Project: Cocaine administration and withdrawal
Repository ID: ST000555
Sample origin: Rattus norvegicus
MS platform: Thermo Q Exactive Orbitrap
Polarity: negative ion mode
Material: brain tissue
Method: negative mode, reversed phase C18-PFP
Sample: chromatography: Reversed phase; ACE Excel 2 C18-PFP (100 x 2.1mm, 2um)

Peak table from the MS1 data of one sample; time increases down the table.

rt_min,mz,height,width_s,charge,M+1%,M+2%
0.55,404.2,6.3e3,2,1,29,-
0.55,205.0,2.9e4,2,1,14,-
0.55,237.0,9.1e3,2,-,-,-
0.55,304.1,8.2e3,3,-,-,-
0.55,191.0,6.8e3,2,1,16,-
0.55,422.1,5.8e3,2,-,-,-
0.56,185.0,1.7e4,2,-,-,-
0.56,167.0,6.4e3,2,-,-,-
0.57,579.1,1.0e4,3,1,27,-
0.58,303.1,1.4e4,4,-,-,-
0.58,169.0,8.7e3,4,-,-,-
0.58,528.4,2.8e4,3,-,-,-
0.58,153.0,1.0e4,3,-,-,-
0.59,319.0,2.5e4,3,1,15,-
0.59,586.6,1.4e4,2,-,-,-
0.60,472.0,5.1e4,2,1,25,-
0.60,552.6,3.1e4,2,-,-,-
0.60,586.3,2.9e4,3,-,-,-
0.60,562.4,2.6e4,2,-,-,-
0.60,231.0,1.8e4,2,-,-,-
0.60,560.0,1.7e4,3,-,-,-
0.60,538.6,1.7e4,3,-,-,-
0.60,295.0,1.5e4,2,1,20,-
0.60,461.0,1.5e4,3,-,-,-
0.60,660.4,1.3e4,1,-,-,-
0.60,416.9,1.1e4,2,-,-,-
0.60,684.4,8.7e3,2,-,-,-
0.60,161.1,4.8e4,2,-,-,-
0.60,85.1,4.4e4,3,1,8,-
0.60,528.8,3.2e4,3,-,-,-
0.60,87.0,2.0e4,2,-,-,-
0.60,569.6,1.8e4,2,-,-,-
0.60,484.8,1.8e4,3,-,-,-
0.60,487.9,9.9e3,2,-,-,-
0.60,588.5,5.9e3,2,-,-,-
0.61,387.0,4.7e4,3,-,-,-
0.61,629.6,4.6e4,2,-,-,-
0.61,336.0,4.1e4,2,-,-,-
0.61,672.7,3.5e4,1,-,-,-
0.61,175.1,2.2e4,2,-,-,-
0.61,582.9,1.5e4,3,-,-,-
0.61,436.5,9.2e3,2,-,-,-
0.61,813.7,7.3e3,2,-,-,-
0.61,176.1,7.1e3,2,-,-,-
0.61,988.8,5.8e3,2,-,-,-
0.62,518.9,4.6e4,3,-,-,-
0.62,505.0,3.0e4,2,-,-,-
0.62,279.9,3.0e4,2,-,-,-
0.62,378.0,2.7e4,4,-,-,-
0.62,318.0,2.3e4,2,-,-,-
0.62,592.9,2.3e4,2,1,35,-
0.62,567.3,2.2e4,3,-,-,-
0.62,446.8,2.1e4,2,-,-,-
0.62,613.7,1.7e4,2,-,-,-
0.62,820.9,1.0e4,3,-,-,-
0.62,114.1,1.0e4,2,-,-,-
0.62,527.8,9.8e3,3,-,-,-
0.62,679.8,9.8e3,2,-,-,-
0.62,892.9,8.3e3,3,-,-,-
0.62,636.6,7.1e3,3,-,-,-
0.62,801.9,6.3e3,2,-,-,-
0.62,502.7,5.9e3,2,-,-,-
0.62,475.9,4.4e4,2,-,-,-
0.62,193.0,4.0e4,2,-,-,-
0.62,241.0,3.4e4,2,-,-,-
0.62,666.9,3.1e4,2,-,-,-
0.62,281.0,2.4e4,6,-,-,-
0.62,157.1,2.2e4,3,-,-,-
0.62,190.0,1.7e4,3,-,-,-
0.62,515.8,1.7e4,3,-,-,-
0.62,154.0,1.6e4,2,-,-,-
0.62,406.0,1.2e4,2,-,-,-
0.62,483.1,1.1e4,2,-,-,-
0.62,162.1,6.0e3,3,-,-,-
0.63,565.0,3.7e4,2,1,20,-
0.63,159.0,2.6e4,2,-,-,-
0.63,302.2,2.5e4,7,-,-,-
0.63,207.1,2.5e4,2,-,-,-
0.63,160.1,2.3e4,6,-,-,-
0.63,257.1,2.3e4,3,-,-,-
0.63,191.1,7.1e3,3,-,-,-
0.63,549.0,6.5e3,4,-,-,-
0.63,309.1,3.5e4,2,-,-,-
0.63,232.1,1.5e4,2,-,-,-
0.64,271.1,3.8e4,2,-,-,-
0.64,331.1,2.2e4,5,-,-,-
0.64,266.2,2.1e4,3,-,-,-
0.65,283.0,4.8e4,3,-,-,-
0.65,361.0,3.7e4,4,-,-,-
0.65,208.0,3.7e4,4,-,-,-
0.65,606.1,3.4e4,3,-,-,-
0.65,292.0,3.2e4,2,-,-,-
0.65,204.9,2.9e4,3,-,-,-
0.65,230.0,2.5e4,5,-,-,-
0.65,712.9,2.4e4,5,-,-,-
0.65,413.1,2.4e4,3,-,-,-
0.65,499.8,2.1e4,4,-,-,-
0.65,804.8,2.0e4,3,-,-,-
0.65,509.8,1.7e4,3,-,-,-
0.65,497.5,1.6e4,3,-,-,-
0.65,977.5,1.6e4,2,-,-,-
0.65,677.8,1.4e4,3,-,-,-
0.65,382.4,5.2e4,1,-,-,-
0.65,183.0,4.8e4,2,-,-,-
0.65,188.0,4.4e4,3,-,-,-
0.65,351.9,4.3e4,3,-,-,-
0.65,344.9,3.5e4,2,-,-,-
0.65,429.9,3.5e4,4,-,-,-
0.65,224.0,3.5e4,4,-,-,-
0.65,319.9,3.3e4,3,-,-,-
0.65,807.1,3.3e4,2,-,-,-
0.65,817.7,3.1e4,2,-,-,-
0.65,284.0,3.1e4,4,-,-,-
0.65,377.1,3.1e4,1,-,-,-
0.65,564.0,3.0e4,4,-,-,-
0.65,450.9,3.0e4,3,-,-,-
0.65,681.9,3.0e4,3,-,-,-
0.65,251.0,2.9e4,4,-,-,-
0.65,467.0,2.9e4,4,1,42,-
0.65,850.0,2.8e4,3,-,-,-
0.65,770.6,2.8e4,5,-,-,-
0.65,776.8,2.8e4,4,1,55,-
0.65,667.9,2.8e4,3,-,-,-
0.65,858.5,2.8e4,2,-,-,-
0.65,628.1,2.7e4,4,-,-,-
0.65,228.9,2.7e4,4,-,-,-
0.65,492.7,2.7e4,2,-,-,-
0.65,126.0,2.6e4,3,-,-,-
0.65,557.8,2.6e4,4,-,-,-
0.65,844.7,2.6e4,5,-,-,-
0.65,839.8,2.5e4,2,-,-,-
0.65,851.9,2.5e4,3,-,-,-
0.65,330.0,2.4e4,3,-,-,-
0.65,687.9,2.4e4,4,-,-,-
0.65,339.0,2.4e4,7,-,-,-
0.65,576.8,2.4e4,2,-,-,-
0.65,665.7,2.3e4,3,-,-,-
0.65,832.7,2.2e4,3,-,-,-
0.65,747.8,2.1e4,3,-,-,-
0.65,511.0,2.1e4,3,-,-,-
0.65,423.7,2.1e4,3,-,-,-
0.65,921.9,2.1e4,3,-,-,-
0.65,429.0,2.1e4,4,-,-,-
0.65,456.1,2.0e4,4,-,-,-
0.65,432.9,2.0e4,2,-,-,-
0.65,526.8,1.9e4,5,-,-,-
0.65,460.0,1.9e4,3,-,-,-
0.65,881.8,1.9e4,2,-,-,-
0.65,445.8,1.9e4,3,-,-,-
0.65,587.9,1.9e4,4,-,-,-
0.65,651.7,1.9e4,4,-,-,-
0.65,730.4,1.9e4,3,-,-,-
0.65,769.8,1.9e4,3,-,-,-
0.65,744.9,1.9e4,4,-,-,-
0.65,879.6,1.8e4,4,-,-,-
0.65,414.9,1.8e4,4,-,-,-
0.65,857.2,1.8e4,4,-,-,-
0.65,449.0,1.8e4,4,-,-,-
0.65,413.9,1.7e4,4,-,-,-
0.65,476.9,1.7e4,6,-,-,-
0.65,897.7,1.7e4,3,-,-,-
0.65,752.5,1.7e4,4,-,-,-
0.65,384.0,1.7e4,4,-,-,-
0.65,614.0,1.7e4,2,-,-,-
0.65,566.8,1.4e4,4,-,-,-
0.65,653.0,1.4e4,4,-,-,-
0.65,676.8,1.4e4,2,-,-,-
0.65,912.8,1.4e4,2,-,-,-
0.65,294.0,1.2e4,3,-,-,-
0.66,311.1,5.0e4,4,-,-,-
0.66,388.8,4.3e4,2,1,40,-
0.66,335.9,4.2e4,2,-,-,-
0.66,472.7,4.2e4,2,-,-,-
0.66,291.1,3.8e4,2,-,-,-
0.66,798.6,3.8e4,2,1,51,-
0.66,644.1,3.5e4,2,-,-,-
0.66,189.0,3.5e4,3,-,-,-
0.66,404.8,3.4e4,3,-,-,-
0.66,824.1,3.3e4,2,-,-,-
0.66,482.7,3.3e4,2,-,-,-
0.66,735.1,3.3e4,3,-,-,-
0.66,504.5,3.2e4,2,-,-,-
0.66,445.0,3.1e4,3,-,-,-
0.66,716.8,3.0e4,2,1,57,-
0.66,727.6,2.9e4,3,-,-,-
0.66,952.7,2.9e4,2,-,-,-
0.66,548.7,2.9e4,2,-,-,-
0.66,586.9,2.8e4,2,-,-,-
0.66,641.6,2.8e4,2,-,-,-
0.66,488.4,2.8e4,3,-,-,-
0.66,474.0,2.7e4,2,-,-,-
0.66,457.8,2.7e4,3,-,-,-
0.66,583.0,2.7e4,3,-,-,-
0.66,604.8,2.7e4,2,-,-,-
0.66,588.9,2.6e4,2,-,-,-
0.66,738.8,2.6e4,3,-,-,-
0.66,520.8,2.6e4,2,-,-,-
0.66,788.8,2.6e4,2,-,-,-
0.66,494.8,2.6e4,3,-,-,-
0.66,528.8,2.5e4,4,-,-,-
0.66,672.6,2.5e4,4,-,-,-
0.66,757.4,2.4e4,2,1,74,-
0.66,634.7,2.4e4,2,-,-,-
0.66,416.0,2.4e4,3,-,-,-
0.66,486.8,2.4e4,4,-,-,-
0.66,990.7,2.4e4,3,-,-,-
0.66,412.1,2.3e4,2,-,-,-
0.66,768.8,2.3e4,4,-,-,-
0.66,144.1,2.3e4,4,-,-,-
0.66,834.9,2.3e4,2,-,-,-
0.66,803.9,2.3e4,2,-,-,-
0.66,392.9,2.2e4,3,-,-,-
0.66,937.6,2.2e4,2,-,-,-
0.66,624.8,2.2e4,3,-,-,-
0.66,964.8,2.2e4,4,-,-,-
0.66,649.8,2.2e4,3,-,-,-
0.66,571.8,2.2e4,3,-,-,-
0.66,451.9,2.2e4,3,-,-,-
0.66,750.6,2.2e4,4,-,-,-
0.66,633.7,2.2e4,4,-,-,-
0.66,695.6,2.2e4,3,-,-,-
0.66,547.2,2.1e4,4,-,-,-
0.66,419.9,2.1e4,4,-,-,-
0.66,423.9,2.1e4,4,-,-,-
0.66,806.3,2.1e4,3,-,-,-
0.66,933.8,2.1e4,4,-,-,-
0.66,590.7,2.1e4,3,-,-,-
0.66,211.1,2.0e4,4,-,-,-
0.66,496.8,2.0e4,3,-,-,-
0.66,199.0,2.0e4,4,-,-,-
0.66,713.9,2.0e4,2,-,-,-
0.66,822.1,2.0e4,4,-,-,-
0.66,610.8,2.0e4,4,-,-,-
0.66,642.7,1.9e4,2,-,-,-
0.66,525.8,1.9e4,4,-,-,-
0.66,703.5,1.9e4,4,-,-,-
0.66,570.9,1.9e4,4,-,-,-
0.66,749.6,1.9e4,2,-,-,-
0.66,919.7,1.8e4,3,-,-,-
0.66,684.0,1.8e4,4,-,-,-
0.66,910.4,1.8e4,4,-,-,-
0.66,312.2,1.8e4,4,-,-,-
0.66,883.0,1.8e4,2,-,-,-
0.66,620.8,1.8e4,3,-,-,-
0.66,847.1,1.8e4,5,-,-,-
0.66,803.0,1.7e4,3,-,-,-
0.66,226.0,1.7e4,4,-,-,-
0.66,603.8,1.7e4,4,-,-,-
0.66,158.1,1.7e4,2,-,-,-
0.66,909.8,1.7e4,4,-,-,-
0.66,754.7,1.7e4,2,-,-,-
0.66,646.8,1.7e4,3,-,-,-
0.66,753.6,1.7e4,3,-,-,-
0.66,585.8,1.6e4,3,-,-,-
0.66,661.9,1.6e4,4,-,-,-
0.66,962.9,1.6e4,2,-,-,-
0.66,812.5,1.6e4,3,-,-,-
0.66,212.1,1.6e4,2,-,-,-
0.66,655.7,1.6e4,2,-,-,-
0.66,871.3,1.6e4,4,-,-,-
0.66,913.6,1.6e4,4,-,-,-
0.66,575.8,1.6e4,4,-,-,-
0.66,893.8,1.6e4,3,-,-,-
0.66,720.0,1.6e4,4,-,-,-
0.66,464.9,1.6e4,3,-,-,-
0.66,200.3,1.6e4,4,-,-,-
0.66,819.5,1.5e4,3,-,-,-
0.66,501.0,1.5e4,4,-,-,-
0.66,417.8,1.4e4,3,-,-,-
0.67,400.9,5.3e4,2,-,-,-
0.67,276.1,5.0e4,2,-,-,-
0.67,275.1,4.2e4,2,-,-,-
0.67,314.0,3.9e4,2,-,-,-
0.67,867.9,3.5e4,2,-,-,-
0.67,252.0,3.4e4,4,-,-,-
0.67,401.9,3.4e4,2,-,-,-
0.67,442.0,3.4e4,4,-,-,-
0.67,841.0,3.2e4,4,-,-,-
0.67,422.9,3.2e4,2,-,-,-
0.67,915.8,3.1e4,3,1,50,-
0.67,631.0,3.1e4,3,-,-,-
0.67,691.9,3.1e4,3,-,-,-
0.67,884.3,3.1e4,3,1,53,-
0.67,437.9,3.1e4,3,-,-,-
0.67,892.0,3.0e4,2,-,-,-
0.67,852.7,3.0e4,4,1,86,-
0.67,796.9,3.0e4,3,-,-,-
0.67,311.0,2.9e4,2,-,-,-
0.67,930.6,2.8e4,2,-,-,-
0.67,539.9,2.8e4,3,-,-,-
0.67,722.6,2.8e4,2,1,65,-
0.67,438.9,2.6e4,3,-,-,-
0.67,847.7,2.6e4,3,-,-,-
0.67,421.0,2.6e4,3,-,-,-
0.67,648.8,2.5e4,3,-,-,-
0.67,741.0,2.5e4,2,-,-,-
0.67,938.8,2.5e4,4,1,82,-
0.67,645.6,2.5e4,4,-,-,-
0.67,288.2,2.4e4,5,-,-,-
0.67,310.0,2.4e4,5,-,-,-
0.67,911.3,2.4e4,4,-,-,-
0.67,523.6,2.4e4,2,-,-,-
0.67,791.9,2.4e4,2,1,80,-
0.67,480.0,2.4e4,5,-,-,-
0.67,662.7,2.3e4,3,-,-,-
0.67,540.9,2.2e4,4,-,-,-
0.67,636.0,2.2e4,2,-,-,-
0.67,400.0,2.2e4,4,-,-,-
0.67,255.2,2.2e4,4,-,-,-
0.67,622.7,2.2e4,4,-,-,-
0.67,666.1,2.2e4,2,-,-,-
0.67,732.9,2.2e4,4,-,-,-
0.67,543.0,2.1e4,4,-,-,-
0.67,498.8,2.0e4,2,-,-,-
0.67,541.8,2.0e4,2,-,-,-
0.67,474.9,2.0e4,4,-,-,-
0.67,895.2,2.0e4,6,-,-,-
0.67,578.8,2.0e4,4,-,-,-
0.67,600.6,1.9e4,3,-,-,-
0.67,416.9,1.9e4,4,-,-,-
0.67,767.8,1.9e4,4,-,-,-
0.67,685.8,1.9e4,3,-,-,-
0.67,593.1,1.9e4,4,-,-,-
0.67,504.0,1.8e4,4,-,-,-
0.67,562.8,1.8e4,3,-,-,-
0.67,966.9,1.8e4,2,1,61,-
0.67,866.8,1.8e4,4,-,-,-
0.67,202.1,1.8e4,4,-,-,-
0.67,489.8,1.8e4,3,-,-,-
0.67,694.0,1.8e4,4,-,-,-
0.67,611.9,1.8e4,4,-,-,-
0.67,561.8,1.7e4,3,-,-,-
0.67,521.9,1.7e4,2,-,-,-
0.67,419.0,1.7e4,4,-,-,-
0.67,555.9,1.7e4,4,-,-,-
0.67,450.0,1.6e4,3,-,-,-
0.67,274.1,1.6e4,4,-,-,-
0.67,546.0,1.6e4,4,-,-,-
0.67,198.1,1.6e4,4,-,-,-
0.67,626.9,1.5e4,2,-,-,-
0.67,613.0,1.5e4,5,-,-,-
0.67,565.9,1.3e4,3,-,-,-
0.67,234.9,1.2e4,3,-,-,-
0.67,857.6,1.2e4,4,-,-,-
0.67,981.2,1.1e4,2,-,-,-
0.67,269.1,5.5e4,2,-,-,-
0.67,318.1,5.2e4,3,-,-,-
0.67,262.9,4.4e4,3,-,-,-
0.67,201.0,3.5e4,5,-,-,-
0.67,435.0,3.1e4,4,-,-,-
0.67,831.8,3.1e4,3,-,-,-
0.67,317.3,3.0e4,3,-,-,-
0.67,520.0,3.0e4,4,-,-,-
0.67,701.7,3.0e4,4,-,-,-
0.67,754.0,2.9e4,3,-,-,-
0.67,386.9,2.9e4,3,-,-,-
0.67,673.9,2.8e4,4,-,-,-
0.67,764.4,2.5e4,2,-,-,-
0.67,877.2,2.5e4,3,-,-,-
0.67,285.0,2.4e4,2,-,-,-
0.67,886.4,2.4e4,2,-,-,-
0.67,480.8,2.3e4,3,-,-,-
0.67,761.7,2.3e4,4,1,75,-
0.67,956.6,2.2e4,3,1,77,-
0.67,626.0,2.2e4,3,-,-,-
0.67,217.0,2.1e4,5,-,-,-
0.67,431.9,2.1e4,4,-,-,-
0.67,303.1,2.1e4,4,-,-,-
0.67,577.9,2.1e4,4,-,-,-
0.67,518.9,2.1e4,3,-,-,-
0.67,828.8,2.1e4,4,-,-,-
0.67,219.0,2.1e4,4,-,-,-
0.67,959.9,1.9e4,5,-,-,-
0.67,644.7,1.9e4,4,-,-,-
0.67,809.7,1.9e4,4,-,-,-
0.67,469.0,1.8e4,3,-,-,-
0.67,443.8,1.8e4,3,-,-,-
0.67,816.9,1.8e4,5,-,-,-
0.67,538.0,1.8e4,4,-,-,-
0.67,996.0,1.8e4,3,-,-,-
0.67,550.0,1.8e4,5,-,-,-
0.67,440.6,1.7e4,4,-,-,-
0.67,904.9,1.7e4,4,-,-,-
0.67,328.1,1.7e4,4,-,-,-
0.67,485.9,1.7e4,4,-,-,-
0.67,507.8,1.7e4,5,-,-,-
0.67,479.1,1.6e4,4,-,-,-
0.67,628.9,1.6e4,4,-,-,-
0.67,530.8,1.6e4,4,-,-,-
0.67,704.1,1.5e4,4,-,-,-
0.67,424.8,1.5e4,4,-,-,-
0.67,707.0,1.5e4,3,-,-,-
0.68,388.0,5.1e4,2,-,-,-
0.68,105.1,4.8e4,2,-,-,-
0.68,411.0,4.7e4,3,-,-,-
0.68,130.1,4.2e4,2,-,-,-
0.68,270.0,3.2e4,3,-,-,-
0.68,410.0,3.1e4,2,-,-,-
0.68,157.1,3.1e4,2,-,-,-
0.68,324.0,2.8e4,4,-,-,-
